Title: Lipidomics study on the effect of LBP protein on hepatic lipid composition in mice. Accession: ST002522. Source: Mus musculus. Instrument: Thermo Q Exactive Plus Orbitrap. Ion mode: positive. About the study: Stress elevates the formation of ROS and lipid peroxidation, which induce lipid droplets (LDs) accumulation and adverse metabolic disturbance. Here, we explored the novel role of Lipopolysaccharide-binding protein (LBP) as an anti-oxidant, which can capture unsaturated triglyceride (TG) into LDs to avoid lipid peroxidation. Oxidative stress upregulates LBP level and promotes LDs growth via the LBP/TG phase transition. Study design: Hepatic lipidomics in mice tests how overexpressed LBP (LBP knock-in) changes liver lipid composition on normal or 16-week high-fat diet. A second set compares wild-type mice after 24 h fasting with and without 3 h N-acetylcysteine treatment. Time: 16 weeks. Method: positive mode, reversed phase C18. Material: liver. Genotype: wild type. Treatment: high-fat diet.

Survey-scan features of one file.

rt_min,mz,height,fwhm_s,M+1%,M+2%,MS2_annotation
17.56,1720.555,4.6e6,20,95,-,
17.56,958.883,2.8e6,5,-,-,C61H112O6 [M+NH4]+
17.56,1741.618,2.3e6,3,131,-,
17.58,906.851,3.0e8,5,69,-,TG 54:1; C57H108O6 [M+NH4]+
17.58,1769.651,7.0e6,4,147,88,
17.58,605.553,6.2e6,6,41,-,C39H73O4+
17.58,901.766,4.8e6,12,53,31,
17.58,976.932,4.4e6,5,80,-,
17.58,990.948,3.8e6,5,85,-,
17.58,226.709,3.1e6,5,-,-,
17.60,880.836,3.0e9,5,62,21,TG 52:0; C55H106O6 [M+NH4]+
17.60,579.537,9.0e7,6,44,10,C37H71O4+
17.60,1743.637,5.9e7,5,124,87,
17.60,950.915,5.3e7,5,75,25,
17.60,607.569,5.2e7,6,48,12,C39H75O4+
17.60,964.931,4.7e7,5,66,24,
17.60,885.791,3.6e7,13,65,23,C55H106NaO6+
17.60,220.205,3.2e7,5,20,-,
17.60,220.212,2.1e7,6,19,-,
17.60,220.456,1.9e7,5,-,-,
17.60,220.463,1.3e7,6,-,-,
17.60,921.864,5.4e6,7,-,-,C57H113N2O6+
17.60,880.348,3.3e6,8,73,-,
17.60,341.306,2.3e6,38,-,-,
17.60,984.887,2.1e6,6,94,-,
17.62,1748.589,1.1e7,12,125,77,
17.62,301.542,4.8e6,7,-,-,
17.64,301.549,2.7e6,10,-,-,
17.70,894.851,5.9e7,5,64,20,
17.72,899.805,2.3e6,5,63,-,
17.78,934.883,1.5e7,5,84,-,
17.80,908.867,7.4e8,5,63,21,TG 54:0; C57H110O6 [M+NH4]+
17.80,607.569,3.0e7,5,42,9,C39H75O4+
17.80,913.822,2.9e7,6,61,23,
17.80,936.898,2.5e7,7,63,21,
17.80,978.946,1.3e7,5,69,22,C62H124NO6+
17.80,992.963,1.3e7,6,70,24,
17.80,227.213,7.5e6,5,20,-,
17.80,227.220,5.5e6,5,19,-,
17.80,227.464,4.6e6,5,-,-,
17.80,227.471,3.4e6,5,-,-,
17.80,1799.701,3.1e6,4,-,-,
17.80,929.796,2.8e6,6,88,26,
17.80,1771.665,2.4e6,6,98,62,
17.91,923.887,4.9e6,9,30,8,
17.93,887.798,1.9e6,40,-,-,
17.98,962.915,2.7e6,7,69,-,C61H120NO6+
18.44,796.742,1.0e7,5,57,18,TG 46:0; C49H94O6 [M+NH4]+
18.44,848.774,5.3e6,5,52,-,TG 50:2; C53H98O6 [M+NH4]+
18.44,822.758,4.3e6,5,51,-,TG 48:1; C51H96O6 [M+NH4]+
18.49,824.774,1.9e8,5,57,17,
18.49,850.789,8.2e7,5,60,-,
18.49,829.729,1.9e7,5,55,17,
18.49,876.805,1.5e7,5,65,-,TG 52:2; C55H102O6 [M+NH4]+
18.49,551.506,1.0e7,9,40,8,C35H67O4+
18.49,855.744,8.2e6,5,60,-,
18.49,934.884,2.8e6,6,-,-,
18.49,920.868,2.2e6,6,-,-,
18.49,577.521,2.1e6,9,49,-,C37H69O4+
18.49,206.190,1.9e6,5,-,-,
18.49,1664.496,1.9e6,6,73,47,
18.51,894.852,6.9e6,9,-,-,C56H112NO6+
18.53,838.789,8.0e6,5,55,20,
18.53,864.804,2.0e6,6,82,-,TG 51:1; C54H102O6 [M+NH4]+
18.55,852.805,4.9e8,5,60,19,
18.55,878.820,1.5e8,5,63,-,TG 52:1; C55H104O6 [M+NH4]+
18.55,857.760,2.7e7,7,60,17,
18.55,579.537,1.8e7,8,41,11,C37H71O4+
18.55,936.899,1.3e7,7,68,25,C59H118NO6+
18.55,922.883,1.2e7,5,58,20,C58H116NO6+
18.55,883.776,9.4e6,5,55,-,
18.55,213.198,5.3e6,5,17,-,
18.55,1692.529,5.0e6,5,118,73,
18.55,1687.574,3.6e6,5,114,63,
18.55,213.204,3.3e6,5,18,-,
18.55,962.915,3.2e6,5,70,-,C61H120NO6+
18.55,213.448,3.1e6,5,-,-,
18.55,905.837,2.9e6,5,-,-,
18.55,904.836,2.9e6,6,-,-,TG 54:2; C57H106O6 [M+NH4]+
18.55,873.735,2.9e6,5,62,27,
18.55,948.900,2.7e6,5,73,-,
18.55,1718.542,2.3e6,8,137,-,
18.55,213.455,2.0e6,5,-,-,
18.57,893.834,2.0e6,7,-,-,
18.59,866.821,9.6e6,7,56,19,
18.62,880.836,3.0e8,5,61,20,
18.62,885.791,2.6e7,7,60,19,C55H106NaO6+
18.62,906.851,1.8e7,7,77,-,TG 54:1; C57H108O6 [M+NH4]+
18.62,964.930,1.1e7,5,65,23,
18.62,950.915,8.5e6,5,68,23,
18.62,607.569,4.8e6,7,44,8,
18.62,1748.591,4.0e6,5,108,69,
18.62,1743.638,3.5e6,5,-,-,
18.62,220.205,3.4e6,5,-,-,
18.62,901.765,2.4e6,5,61,26,
18.62,220.212,2.1e6,5,-,-,
18.62,220.456,2.0e6,5,-,-,
18.68,908.867,3.2e7,9,64,20,TG 54:0; C57H110O6 [M+NH4]+
18.68,913.823,5.8e6,5,68,20,
20.65,226.953,3.9e6,25,-,-,
20.65,430.916,2.3e6,20,7,3,
20.79,852.806,5.5e6,6,58,19,
20.79,880.836,4.0e6,6,60,-,TG 52:0; C55H106O6 [M+NH4]+
20.79,876.805,3.4e6,6,58,-,TG 52:2; C55H102O6 [M+NH4]+
20.79,857.761,2.7e6,6,63,19,
20.79,824.774,2.6e6,6,57,-,
20.79,874.790,2.3e6,6,63,-,
20.79,878.820,2.3e6,6,57,-,
20.91,758.574,2.5e6,4,46,-,C42H81NO8P+
20.93,782.574,2.3e6,4,48,-,
20.93,760.589,2.0e6,6,45,-,
20.93,852.806,2.0e6,6,56,18,
20.93,806.574,1.9e6,6,50,-,C46H81NO8P+
